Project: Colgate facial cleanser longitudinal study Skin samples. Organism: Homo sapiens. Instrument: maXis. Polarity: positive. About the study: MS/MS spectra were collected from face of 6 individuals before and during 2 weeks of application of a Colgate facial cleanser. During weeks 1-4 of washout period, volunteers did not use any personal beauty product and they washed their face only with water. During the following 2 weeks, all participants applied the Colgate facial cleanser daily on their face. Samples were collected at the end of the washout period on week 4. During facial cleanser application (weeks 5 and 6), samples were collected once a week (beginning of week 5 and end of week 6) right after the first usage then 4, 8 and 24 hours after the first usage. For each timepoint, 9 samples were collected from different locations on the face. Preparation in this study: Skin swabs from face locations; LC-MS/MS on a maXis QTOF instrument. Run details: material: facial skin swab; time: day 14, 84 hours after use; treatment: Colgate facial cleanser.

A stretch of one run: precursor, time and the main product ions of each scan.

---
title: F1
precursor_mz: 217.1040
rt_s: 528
Mz: [217.1031,189.0948,174.9501,174.0080,159.9651,136.9654,97.0677]
h: [100.0,17.3,16.2,10.8,6.2,5.1,21.4]

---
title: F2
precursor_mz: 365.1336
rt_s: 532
Mz: [365.1318,363.2538,363.2048,326.3372,306.2757,306.1425,305.2585,304.1360,301.1080,237.1450,211.0895,195.1027,151.0966,99.0450]
h: [100.0,5.9,10.6,17.3,12.8,14.5,14.5,11.4,15.9,15.6,17.6,15.6,20.6,15.9]

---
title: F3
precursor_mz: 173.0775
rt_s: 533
Mz: [173.0780,155.1036,137.0239,128.1059]
h: [100.0,16.6,20.3,10.2]

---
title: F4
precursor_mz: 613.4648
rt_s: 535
Mz: [613.4624,611.9234,611.4211,611.3741,610.4557,595.4489,578.4375,515.3133,501.3905,494.3394,493.3564,458.1961,447.3741,395.2966,372.2514,361.2334,357.1654,339.2283,327.2511,324.1852,304.1001,283.1528,281.2385,260.2331,255.2352,253.0692,247.1757,190.1238,177.1113,177.0910,175.1337,171.1011,157.1174,119.1052,119.0834,117.0940]
h: [100.0,9.2,11.4,4.2,1.9,1.7,1.8,2.3,2.1,2.0,1.7,2.2,1.8,1.7,1.8,2.9,1.7,1.9,3.0,1.6,1.8,2.5,2.3,1.9,1.7,1.7,2.5,1.7,2.0,2.2,2.2,2.0,1.9,2.9,2.6,2.2]

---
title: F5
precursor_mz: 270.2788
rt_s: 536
Mz: [270.2769,190.1510,172.1160,159.0805,159.0646,137.0981,95.0517]
h: [100.0,17.0,8.2,16.0,20.6,14.4,18.3]

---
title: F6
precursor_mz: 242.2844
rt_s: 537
Mz: [242.2810,223.1358,200.0073,195.1429,167.0665]
h: [100.0,29.6,11.8,19.2,18.5]

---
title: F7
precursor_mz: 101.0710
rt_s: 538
Mz: [101.0706,101.0346,100.1126,100.0751]
h: [100.0,24.9,26.5,17.0]

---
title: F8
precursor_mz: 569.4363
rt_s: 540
Mz: [569.4359,567.5698,567.4328,567.3207,552.5007,551.4699,530.2512,523.5003,488.0628,486.2572,411.3527,328.3336,279.2247,264.2745,257.2607,254.2525,253.2699,253.2097,253.1665,249.1851,235.2294,227.2019,219.1699,215.1642,213.1424,179.1385,177.1159,164.9199,164.1129,152.1162,119.0880,97.0979]
h: [100.0,9.4,5.5,6.2,9.4,4.9,8.0,3.7,6.7,2.9,10.4,9.1,5.0,9.7,6.8,5.8,8.8,9.7,7.8,6.2,8.4,9.3,9.9,15.1,10.7,9.7,9.4,7.1,5.5,8.9,7.8,9.4]

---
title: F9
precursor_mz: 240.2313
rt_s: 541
Mz: [240.2297,224.1762,181.0827]
h: [100.0,5.4,14.0]

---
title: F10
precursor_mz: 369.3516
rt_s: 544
Mz: [369.3470,367.3315,367.2784,349.2288,311.1302,309.0561,286.0047,263.7862,259.1910,254.0491,242.1790,237.1875,203.1738,185.1713,175.1461,173.1303,161.1452,147.1126,147.0654,138.0159,135.1137,97.1042,93.0640,91.0572]
h: [100.0,20.5,15.6,18.9,16.6,14.3,15.3,6.5,11.7,20.2,14.3,16.9,15.6,17.6,36.8,23.8,31.9,21.2,17.3,11.7,13.0,22.5,22.5,13.0]

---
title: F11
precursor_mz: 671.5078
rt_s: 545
Mz: [671.5046,669.4617,668.6462,668.5692,627.9669,533.3250,527.3938,483.3388,439.3960,431.0827,360.0302,359.0637,356.2838,348.2533,294.0764,291.2145,283.2552,267.1594,247.0602,241.1651,223.0615,211.1489,177.1058,175.1270,171.1384,168.1115,164.9271,159.1403,143.1065,133.0878,118.0940,117.0889,107.0868,99.0771,89.0567,86.1059]
h: [100.0,2.3,2.6,2.5,5.0,3.7,2.4,3.0,1.9,1.9,2.0,3.0,1.9,2.2,2.8,5.7,3.6,2.1,3.0,2.6,2.2,3.5,2.6,3.3,3.1,4.5,3.5,2.9,2.7,2.5,2.4,6.4,2.6,2.1,3.0,3.7]

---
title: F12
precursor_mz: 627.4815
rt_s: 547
Mz: [627.4831,561.4257,558.4492,545.3745,527.3535,446.3172,371.2355,369.2791,351.2658,337.2314,298.7419,292.2169,291.2115,289.2382,249.2192,243.1759,235.1733,233.1758,232.7630,231.1948,199.1659,197.1527,189.1503,175.1333,174.1616,173.1517,173.1208,172.1285,133.0895,117.0905,116.1181,115.1124,115.0723,101.0964,87.0462,83.0400]
h: [100.0,2.5,2.5,3.6,2.9,3.5,6.5,5.4,2.6,2.6,2.6,2.6,3.7,4.8,2.8,3.2,2.8,5.9,3.4,10.9,2.8,2.6,4.2,3.1,7.3,19.5,3.7,3.1,3.7,20.4,3.8,13.0,3.3,3.3,2.7,2.7]

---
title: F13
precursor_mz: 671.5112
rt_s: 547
Mz: [671.5064,669.4877,641.4933,639.4677,637.4613,597.9525,584.3467,569.4880,511.1988,425.2807,414.2708,405.2760,381.2437,359.2336,325.2391,317.2523,291.2016,287.1551,269.2463,259.1317,253.1875,237.2333,233.1655,217.1978,215.1734,215.1258,177.1119,175.1426,170.1167,165.0748,155.1100,124.0779,117.0917,101.0979,93.0706,87.0483]
h: [100.0,11.5,10.2,6.7,7.2,7.5,7.6,8.3,8.5,7.6,8.5,8.9,9.9,7.6,10.6,10.7,8.1,7.8,6.5,10.6,8.6,6.5,8.1,8.5,15.3,7.5,17.9,8.5,7.3,11.9,9.8,11.1,43.4,13.2,11.1,9.9]

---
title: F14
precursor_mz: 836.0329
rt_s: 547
Mz: [836.0322,809.0403,808.0018,735.4979,676.0133,621.4227,583.9811,579.9724,563.9772,523.9612,505.3482,431.9477,389.2470,368.9945,299.9921,291.1987,289.1771,283.2605,261.1704,255.2359,239.1815,233.1760,231.1930,225.9238,215.1428,193.1270,175.1285,173.1521,157.1244,149.1290,145.0811,141.1687,117.0913,99.0823,97.0683,88.0476]
h: [100.0,12.6,44.3,18.6,14.9,26.4,12.6,18.1,19.4,18.4,13.6,12.8,18.1,16.9,13.9,15.9,14.1,17.6,16.6,18.1,19.1,34.0,14.4,17.4,29.0,17.1,37.8,15.4,12.8,16.1,19.1,14.6,80.9,15.4,20.4,14.6]

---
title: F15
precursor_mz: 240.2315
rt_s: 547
Mz: [240.2291,121.1021,89.0654]
h: [100.0,18.6,19.7]

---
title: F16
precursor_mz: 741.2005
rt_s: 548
Mz: [739.5796,725.5214,520.2660,504.1069,503.1069,431.0808,430.0794,429.0917,425.2766,416.0321,415.0395,367.2606,359.0285,356.0678,355.0922,355.0668,344.9752,313.1284,303.0225,301.0534,300.0613,299.0627,281.0532,265.0318,249.9817,239.0976,229.0171,228.0206,225.0417,221.0896,175.0931,167.0500,149.0600,117.0868,116.0751,95.0508]
h: [8.9,7.8,8.3,34.3,56.3,8.9,9.0,42.7,7.5,12.5,14.0,7.8,23.5,10.4,9.7,9.9,14.5,8.2,8.8,11.0,28.8,100.0,10.0,11.8,9.0,25.1,8.4,8.8,17.3,8.1,9.6,11.5,8.4,14.1,7.5,7.5]

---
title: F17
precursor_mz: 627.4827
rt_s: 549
Mz: [627.4776,625.5216,625.4721,625.3648,601.4180,592.5001,587.3134,564.4622,552.5050,547.4733,485.3398,474.8770,465.3439,458.2060,443.2635,439.3790,385.2566,351.2447,349.2457,348.2962,339.2430,334.2542,315.1515,307.1715,267.1904,233.1732,201.1581,188.1290,185.1546,173.1566,161.0960,139.1448,138.1002,133.0830,117.0906,115.1139]
h: [100.0,2.3,5.3,4.6,5.1,2.2,2.3,3.1,2.5,2.1,3.6,6.9,1.6,3.9,3.7,1.8,2.7,4.8,3.0,4.2,3.1,2.4,3.1,3.6,3.2,3.5,6.8,3.9,3.4,9.9,3.4,4.8,3.0,7.0,10.2,6.5]

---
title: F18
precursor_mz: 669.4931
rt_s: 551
Mz: [669.4901,667.5217,666.6570,666.4861,636.4965,627.0728,539.2651,448.2828,447.2969,371.1017,367.2805,355.1703,355.0738,347.2216,329.2445,291.2115,290.1774,275.0761,273.2531,273.1974,272.1414,261.1638,255.2282,254.1405,242.2584,239.2331,205.1113,203.1221,185.1360,173.1533,173.1135,117.0915,115.1076,115.0729,99.0804,97.0366]
h: [100.0,1.9,1.6,1.6,2.1,1.9,2.4,1.6,1.6,1.8,1.9,2.7,2.8,1.7,2.0,3.1,1.9,2.1,1.7,1.7,1.7,2.8,2.8,2.3,2.4,1.7,2.5,1.7,2.7,2.0,2.1,2.7,2.7,2.3,3.1,2.2]

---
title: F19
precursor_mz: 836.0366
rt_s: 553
Mz: [836.0319,833.6179,808.0002,795.5356,737.5081,681.4696,680.4586,621.4221,563.3984,561.3561,505.3371,483.3644,477.3077,451.9537,447.2912,419.3013,418.2841,313.2692,299.9412,273.1907,249.9167,234.1791,233.1752,231.2004,227.1646,213.1498,203.1306,175.1301,173.1194,157.1252,155.9797,146.1247,117.0903,115.0776,101.0980,83.0848]
h: [100.0,21.8,42.6,18.1,45.9,17.2,35.0,16.6,17.2,17.5,20.2,20.5,16.9,19.9,36.0,19.6,19.9,17.8,20.8,20.5,19.6,18.7,44.7,16.3,16.9,17.5,19.3,44.4,26.3,19.0,23.3,17.8,44.7,44.7,17.5,20.8]

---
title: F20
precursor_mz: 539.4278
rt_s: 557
Mz: [539.4327,537.5349,523.4857,523.2443,522.4867,521.4180,519.5007,504.4720,493.4653,492.4777,459.2874,327.1686,304.2806,299.0654,290.2076,282.2810,279.1865,272.2634,268.2643,267.9923,266.2473,256.2613,251.2560,250.2538,239.2568,238.2520,208.1127,199.1420,193.0449,183.2114,178.1181,150.1110,133.0880,124.0903,97.1038,87.0456]
h: [92.2,6.9,49.5,5.7,73.0,6.3,5.4,10.0,5.8,15.1,8.2,8.1,6.3,13.3,9.1,12.8,8.2,12.5,6.0,4.8,11.2,8.2,23.5,100.0,8.5,22.1,8.2,9.4,7.0,8.2,7.8,8.5,5.8,12.5,13.4,25.5]

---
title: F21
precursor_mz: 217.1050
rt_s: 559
Mz: [217.1027,192.9623,183.1333,174.1852,170.1568,163.1036,161.1289]
h: [100.0,10.2,13.9,16.6,17.3,2.7,9.5]

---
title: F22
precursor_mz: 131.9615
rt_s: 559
Mz: [122.1062,121.9662,103.9557]
h: [4.3,100.0,16.0]

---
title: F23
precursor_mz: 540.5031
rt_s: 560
Mz: [538.2543,525.4887,525.3035,524.2441,523.4958,523.4239,522.4844,520.8006,504.4699,494.3942,492.5101,492.4653,481.3075,435.3138,360.2159,357.0571,313.2697,300.2845,292.2365,286.0127,283.2735,282.2704,281.0559,278.2200,269.2674,252.2731,251.2669,250.2531,239.1613,238.2552,228.2031,203.1273,169.1263,164.1159,109.0630,97.1020]
h: [21.6,18.3,16.6,22.8,33.6,10.0,100.0,8.3,21.6,18.3,16.2,16.6,19.9,16.2,22.8,9.5,17.4,16.6,41.5,22.8,17.0,26.1,12.9,22.8,15.8,15.4,22.8,29.1,25.7,17.4,22.0,17.4,26.6,25.7,26.1,31.1]

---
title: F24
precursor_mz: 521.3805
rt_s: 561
Mz: [521.3816,519.4728,519.3955,519.2087,506.4308,476.4311,419.0020,390.3085,377.2657,355.2753,349.2249,346.1989,330.2629,329.2484,297.0656,267.2085,247.1689,235.2091,215.1204,209.0062,123.0799,103.1330,97.1028]
h: [100.0,3.9,3.1,3.3,2.4,3.9,2.8,3.1,9.2,6.8,4.6,2.8,2.9,2.6,3.1,3.7,5.0,6.9,1.7,6.4,4.7,7.6,6.5]

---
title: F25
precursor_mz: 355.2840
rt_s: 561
Mz: [355.2830,339.2595,286.0142,263.1924,243.2834,214.1679,185.0824,182.1251,127.1105,95.0857]
h: [100.0,11.4,12.8,10.5,16.2,13.0,10.7,19.6,12.8,15.0]

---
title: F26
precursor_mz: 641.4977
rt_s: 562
Mz: [641.4976,639.5118,639.4638,638.9319,638.5381,625.5359,583.1552,449.2931,400.3193,400.1453,399.8190,399.4378,399.2160,353.2517,339.2884,313.2843,296.2625,289.1714,271.2177,269.2518,219.1422,195.1364,177.0836,171.1376,157.1270,155.1347,121.0123]
h: [100.0,6.0,4.6,4.1,2.9,4.3,1.9,4.6,1.4,1.4,2.7,1.5,2.0,4.1,2.8,4.4,2.3,4.0,5.0,2.1,6.4,4.6,4.4,4.7,4.9,8.7,1.3]

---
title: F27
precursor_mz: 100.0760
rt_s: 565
Mz: [100.1895,100.1150,100.0750]
h: [5.3,34.4,100.0]

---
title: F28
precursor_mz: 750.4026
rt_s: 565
Mz: [750.4130,746.5897,712.3876,711.3737,710.3813,709.3765,708.0703,707.9870,695.3656,694.3548,693.3605,678.3615,656.3311,637.2952,487.1780,456.3412,432.1215,405.3019,389.2612,387.2092,349.2634,335.0617,331.1472,317.0366,315.0584,299.0686,284.2621,283.2609,256.2360,255.2365,253.1535,229.1489,175.1323,124.0800,117.0899,95.0885]
h: [10.6,4.8,19.5,53.6,48.5,100.0,5.2,9.8,4.6,19.5,9.4,5.1,7.8,6.2,10.3,5.8,4.9,6.0,5.4,12.6,12.9,5.4,8.4,4.8,6.4,6.0,7.5,28.7,12.3,12.5,4.9,4.7,6.0,5.7,4.5,5.7]

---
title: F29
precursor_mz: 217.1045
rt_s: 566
Mz: [217.1035,175.1044]
h: [100.0,11.5]

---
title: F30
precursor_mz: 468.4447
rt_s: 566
Mz: [468.4436,421.3446,399.2677,286.2709,272.2748,268.1435,255.2408,254.2526,245.2275,244.2282,240.1509,236.2081,227.2168,226.2157,211.0907,207.1131,195.2003,195.1279,189.1216,189.0715,183.1622,181.1143,123.0769,95.0435]
h: [8.8,3.6,3.9,4.1,5.0,6.1,6.8,2.0,16.8,64.6,4.6,3.7,17.3,100.0,2.9,1.0,2.2,2.1,8.0,5.0,6.9,2.5,9.1,4.9]
